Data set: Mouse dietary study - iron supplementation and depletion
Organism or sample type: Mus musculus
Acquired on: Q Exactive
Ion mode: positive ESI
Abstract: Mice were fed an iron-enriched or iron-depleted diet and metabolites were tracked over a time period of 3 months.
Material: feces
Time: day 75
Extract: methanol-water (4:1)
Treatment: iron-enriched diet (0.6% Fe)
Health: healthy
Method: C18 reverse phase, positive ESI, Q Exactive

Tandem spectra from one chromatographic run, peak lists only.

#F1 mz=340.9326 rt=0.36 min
         m/z       height
    273.0019          100
     90.9773           78
    204.9571           21
    131.0083           20
    234.9627           18
    212.9808           15
    148.9259           10
    273.0442            8
    272.9451            8
     87.9776            6
     80.9486            5
    323.1186            5
    281.0745            4
    104.9929            4

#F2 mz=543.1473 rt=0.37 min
         m/z       height
    543.1504          100
    363.0898           35
    381.1007           21
    203.0532           15
    275.0736           14
    201.0376            6
    159.0284            5
    365.1073            3
    185.0430            2
    232.1517            2
    365.2330            2
    141.0784            1
    116.1561            1
     86.0371            1

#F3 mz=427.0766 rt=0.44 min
         m/z       height
    279.0390          100
    261.0284           54
    243.0174           53
    321.0490           52
    201.0070           41
    307.0338           40
    219.0179           31
    297.0497           27
    158.9966           20
    170.9967           19
     98.9759           16
    427.0789           14
    143.0022           14
    182.9978           13

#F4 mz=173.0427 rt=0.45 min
         m/z       height
    128.9511          100
    173.0424           72
    146.9615           66
    105.9353           42
    123.9457           29
     88.9691           16
    113.9641           13
    149.9611           11
     90.9484           10
    155.0815            9
    114.9720            9
    150.0145            8
    137.0712            7
    167.9713            6

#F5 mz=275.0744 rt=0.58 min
         m/z       height
    159.0280          100
    275.0740           62
    115.0370           14
    210.9525            2
    173.1284            2

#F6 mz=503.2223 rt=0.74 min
         m/z       height
    503.2219          100
    272.1106           54
    236.0896           13
    254.1013            8
    309.8886            5
    459.1915            3
    196.0196            2
    185.7815            2
    411.2431            2
    386.9523            2
    107.0426            2

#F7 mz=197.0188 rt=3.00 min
         m/z       height
    197.0188          100
    179.1182           13
    179.0820            6
    151.0875            5
    114.9653            5
     81.0342            4
     95.0867            4
    112.9008            4
    151.0763            4
    177.1184            3

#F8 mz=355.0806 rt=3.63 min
         m/z       height
    355.0802          100
    273.1074           22
    337.0686           17
    255.0968           16
    257.1129           10
    126.9443            3
    309.7379            3
    309.7077            3
    308.8991            2
    275.1253            2
    125.9363            2

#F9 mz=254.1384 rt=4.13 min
         m/z       height
    231.0543          100
    213.0437           41
    254.1378           39
    249.0650           28
    226.1446           10
    163.1118            7
    194.1187            6
    149.0971            5
    195.0339            5
    236.1293            5
    121.1021            5
    191.1068            3
     79.0552            3
    135.1174            3

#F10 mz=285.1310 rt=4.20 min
         m/z       height
    285.1312          100
    165.0182           11
    183.0297           11
    191.7979            1
    223.1284            1
    197.0794            1
     79.0760            1

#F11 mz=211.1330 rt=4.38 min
         m/z       height
     97.0655          100
     81.0342           79
    193.1225           65
    211.1321           55
     83.0862           35
     95.0496           34
    175.1117           30
     83.0499           29
    147.1172           24
    157.1014           24
     81.0705           23
     91.0550           23
    105.0703           20
    119.0863           19

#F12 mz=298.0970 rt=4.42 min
         m/z       height
    275.0805          100
    229.0751           97
    247.0855           38
    257.0697           28
    213.0803           18
    231.0907           14
    211.0638           10
    293.0902            7
    298.0963            2
    154.1232            2
